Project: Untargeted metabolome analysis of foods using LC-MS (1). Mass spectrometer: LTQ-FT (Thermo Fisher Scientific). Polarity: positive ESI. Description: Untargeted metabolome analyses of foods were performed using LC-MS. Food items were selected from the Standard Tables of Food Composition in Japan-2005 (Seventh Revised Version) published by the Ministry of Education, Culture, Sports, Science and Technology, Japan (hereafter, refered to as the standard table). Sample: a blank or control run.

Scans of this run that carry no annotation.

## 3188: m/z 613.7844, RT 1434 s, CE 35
strong (>30%): 571.0577 542.0536 533.1463 415.2930
medium (5-30%): 596.4733 587.4158 585.3566 581.4947 507.7513 503.2857 353.1904 331.7988 289.0480

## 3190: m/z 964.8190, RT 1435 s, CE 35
strong (>30%): 929.1497 823.2838 712.0493 455.5377 347.7229

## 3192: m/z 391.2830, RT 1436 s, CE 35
strong (>30%): 279.9250 167.0248 149.9480 148.9139
medium (5-30%): 375.2304 374.0717 362.0154 350.9802 345.7994 305.7484 283.6934 278.9502 167.8999
weak (<5%): 241.2074

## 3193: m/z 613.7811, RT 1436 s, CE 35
strong (>30%): 590.3562 572.7161 567.9996 559.1508 554.2455 525.3835 473.5325 357.3641
medium (5-30%): 595.7798 575.8799 269.2307

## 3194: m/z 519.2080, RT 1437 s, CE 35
strong (>30%): 501.8320 495.9662 461.0879 189.9496

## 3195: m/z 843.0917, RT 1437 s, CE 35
strong (>30%): 822.2574 809.9373 552.4909
medium (5-30%): 806.5101 736.3290 704.1248 435.8735 374.7101

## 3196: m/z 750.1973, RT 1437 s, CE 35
strong (>30%): 720.0875 396.3607
medium (5-30%): 730.9967

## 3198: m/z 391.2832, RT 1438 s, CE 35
strong (>30%): 302.8999 280.0706 279.0677 166.9570 149.9884 148.9099
medium (5-30%): 369.6836 347.2261 334.1308 312.8585 261.0163 167.9607

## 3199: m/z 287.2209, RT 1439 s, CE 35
strong (>30%): 246.9258 245.1467 223.1701 197.8617 197.1201 161.1357 137.8466

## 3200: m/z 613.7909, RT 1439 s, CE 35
strong (>30%): 608.8871 603.6397 596.9464 595.8970 594.2302 593.0478 584.7908 415.1910
medium (5-30%): 598.6044 577.4962 570.9247 525.9575 294.0726

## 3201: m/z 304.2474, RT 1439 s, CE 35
strong (>30%): 286.9568 286.1992 262.9297
medium (5-30%): 294.7798 292.1087 280.8556 276.1940 275.2542 268.8779 263.8589 259.0510 258.2160 257.1898 245.0962 231.0936
weak (<5%): 281.7137 277.0753

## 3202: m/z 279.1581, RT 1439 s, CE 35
strong (>30%): 204.7821
medium (5-30%): 261.0434 237.1322 232.9895 150.8412 148.9441
weak (<5%): 251.1606 237.9794 221.1884 200.9282 187.1763 134.0100 100.9358

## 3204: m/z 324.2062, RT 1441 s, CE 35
strong (>30%): 268.1439

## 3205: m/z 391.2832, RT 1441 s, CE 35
strong (>30%): 280.0708 279.1829 260.7197 167.0405 150.0471 148.8580
medium (5-30%): 374.9497 373.7957 357.1808 351.0887 345.7550 332.2864 290.0145 287.3409 275.9735 246.2924 214.0486 167.8028 120.9636
weak (<5%): 176.0118

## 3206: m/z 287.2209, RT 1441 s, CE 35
strong (>30%): 275.2867 272.2838 270.1314 269.2692 246.1480 231.2328 227.2380 222.9010 216.1556 198.8670 189.1257
medium (5-30%): 270.8675 256.8603 244.9290 241.1539 225.0273 219.2602 213.9638 211.8784 190.7803 186.8282 177.0648 174.9983 163.0735 124.9138 123.0074 110.8791 105.0234

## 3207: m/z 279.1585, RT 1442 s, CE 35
strong (>30%): 204.8258
medium (5-30%): 261.2358 237.9527 237.1040 235.0881 221.2473 167.0224 148.9862

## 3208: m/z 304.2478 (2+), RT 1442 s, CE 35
strong (>30%): 286.7992 262.8503
medium (5-30%): 285.8608 280.9283 273.1863 263.9064 258.4633 255.3437
weak (<5%): 295.2166 287.5283

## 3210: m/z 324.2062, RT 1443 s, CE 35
strong (>30%): 268.1328

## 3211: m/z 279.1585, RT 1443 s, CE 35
strong (>30%): 204.9063
medium (5-30%): 261.0044 237.9125 167.0025 149.0177
weak (<5%): 237.1772 233.0035 223.1548

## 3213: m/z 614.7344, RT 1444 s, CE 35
strong (>30%): 606.1581 597.3123 596.3170 585.9736 481.2000
medium (5-30%): 513.1506 489.8395 438.8503 326.3084

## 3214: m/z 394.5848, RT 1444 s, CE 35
strong (>30%): 377.2390 310.2434 249.1208
medium (5-30%): 375.8654 357.2137 354.2630 352.3127 347.9324 339.2112 304.0302 254.0561 239.7793 167.8524 150.1125

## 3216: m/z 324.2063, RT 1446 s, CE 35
strong (>30%): 268.1526

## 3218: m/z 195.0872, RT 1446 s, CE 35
strong (>30%): 137.9473
medium (5-30%): 177.0309 132.9064 88.8899
weak (<5%): 167.1483 153.8382 151.0623

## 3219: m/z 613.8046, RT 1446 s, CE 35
strong (>30%): 596.1630 582.8093 560.3616 557.4077 539.7953 517.0140 423.7396 415.2369
medium (5-30%): 227.0392 176.1902

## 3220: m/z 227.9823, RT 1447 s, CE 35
strong (>30%): 186.9128
weak (<5%): 210.1111

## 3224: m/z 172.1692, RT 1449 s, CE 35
strong (>30%): 130.8896
medium (5-30%): 153.8599 148.8466
weak (<5%): 155.0780 112.8891

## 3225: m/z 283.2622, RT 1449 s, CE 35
strong (>30%): 265.3336 247.1960
medium (5-30%): 242.0544 227.1948 191.1145 169.1810 135.1331 120.8756 95.0267
weak (<5%): 267.9572 199.0332 165.0814 137.1392 124.9298 123.0832

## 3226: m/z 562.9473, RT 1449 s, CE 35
strong (>30%): 544.8146 525.8647 521.5401 475.3591 314.2002 313.0777

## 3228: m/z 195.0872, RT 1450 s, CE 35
strong (>30%): 137.9883
medium (5-30%): 177.0333 154.0017 151.0698 133.0243 88.9030

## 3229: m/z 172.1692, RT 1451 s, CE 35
strong (>30%): 130.9462
medium (5-30%): 153.9862
weak (<5%): 89.0393

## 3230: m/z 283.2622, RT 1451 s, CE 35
strong (>30%): 265.1600 247.2652
medium (5-30%): 185.1326 177.0348 162.9819 148.9941 133.0476 121.0166
weak (<5%): 225.1105 221.2773 198.9548 183.1718 165.0104 94.8938

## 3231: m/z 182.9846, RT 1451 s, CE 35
strong (>30%): 141.8513

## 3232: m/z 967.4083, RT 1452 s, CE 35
strong (>30%): 944.3049 934.6586 712.7430 610.1849
medium (5-30%): 671.3459 303.0016

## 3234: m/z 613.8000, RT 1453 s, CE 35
strong (>30%): 581.1246 567.8112 431.2112 415.2693 353.0354 325.0487 229.0454
medium (5-30%): 604.5955 596.1152 577.5508 497.0193 441.0236

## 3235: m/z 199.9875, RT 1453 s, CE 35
strong (>30%): 158.9782

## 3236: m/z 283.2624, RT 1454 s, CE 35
strong (>30%): 265.1904 247.1525
medium (5-30%): 255.0673 241.9832 241.2670 237.0468 177.1617 135.1339 132.9779 127.1500 121.0176
weak (<5%): 267.2926 213.1955 206.9345 195.1917 170.9778 165.0093 124.9461

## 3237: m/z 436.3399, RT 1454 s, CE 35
strong (>30%): 391.0430
medium (5-30%): 419.1612 418.2186 408.8958
weak (<5%): 372.1974 295.0498

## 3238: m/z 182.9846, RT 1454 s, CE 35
strong (>30%): 141.8244

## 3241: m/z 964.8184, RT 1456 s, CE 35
strong (>30%): 512.4835

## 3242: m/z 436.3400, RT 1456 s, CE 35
strong (>30%): 391.2104
medium (5-30%): 419.5140 249.4868

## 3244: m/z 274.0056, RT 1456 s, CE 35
strong (>30%): 256.0816 255.2469 232.9435 204.2324
medium (5-30%): 230.0226 217.0601 204.9231 203.1497 188.9234 165.0790

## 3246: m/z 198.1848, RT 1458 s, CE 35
strong (>30%): 180.0758 128.0099 120.9593 114.0193 111.0451 106.8542 96.9665 94.9548 93.0071 83.0007 80.9962
medium (5-30%): 170.0384 163.1516 138.9980 136.1420 135.0907 124.9248 123.1219 113.0520 108.9364 95.9987 85.9747 85.0441 78.9611 71.8908 70.9522 68.9187 66.9115

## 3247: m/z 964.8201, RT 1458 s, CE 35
strong (>30%): 929.7328 593.9380

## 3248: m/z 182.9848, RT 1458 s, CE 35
strong (>30%): 141.8313

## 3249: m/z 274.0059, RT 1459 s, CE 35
strong (>30%): 257.1342 256.1823 255.2310 243.2638 227.9400
medium (5-30%): 260.9662 250.7581 246.9354 229.8903 213.9695 211.0357 158.9792 157.0276 149.1665 144.9923

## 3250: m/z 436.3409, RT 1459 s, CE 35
strong (>30%): 391.0219
medium (5-30%): 418.2808 392.0165
weak (<5%): 356.1197 337.2568 260.2212

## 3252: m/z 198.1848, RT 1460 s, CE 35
strong (>30%): 180.0070 156.8641 121.0091 111.0166 106.9818 100.0177 96.9973 95.0876 92.9408 82.9247
medium (5-30%): 181.1266 163.1197 152.9991 139.1078 135.1375 124.9680 113.9811 109.0052 99.1104 85.9108 84.9424 80.9929 78.9228 72.0664 71.0100 69.0302 66.9410
weak (<5%): 152.0365

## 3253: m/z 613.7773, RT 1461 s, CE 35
strong (>30%): 611.9789 595.7393 589.1195 494.0169 486.7339 397.3860 356.0687 264.7579
medium (5-30%): 597.5583 578.7044 521.5930

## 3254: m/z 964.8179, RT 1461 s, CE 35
strong (>30%): 891.9146 323.2018

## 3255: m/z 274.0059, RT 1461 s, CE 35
strong (>30%): 256.1906 233.0140 189.1547
medium (5-30%): 257.0603 253.9322 250.2919 246.3109 238.8403 229.9133 227.8305 218.2660 203.1640 197.0262 171.1683
weak (<5%): 191.0116 123.1457

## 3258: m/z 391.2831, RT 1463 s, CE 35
strong (>30%): 279.9764 278.9246 149.9955 148.9953
medium (5-30%): 374.1047 361.0117 351.0215 260.2307 168.1111 166.8122
weak (<5%): 375.0507 349.0841
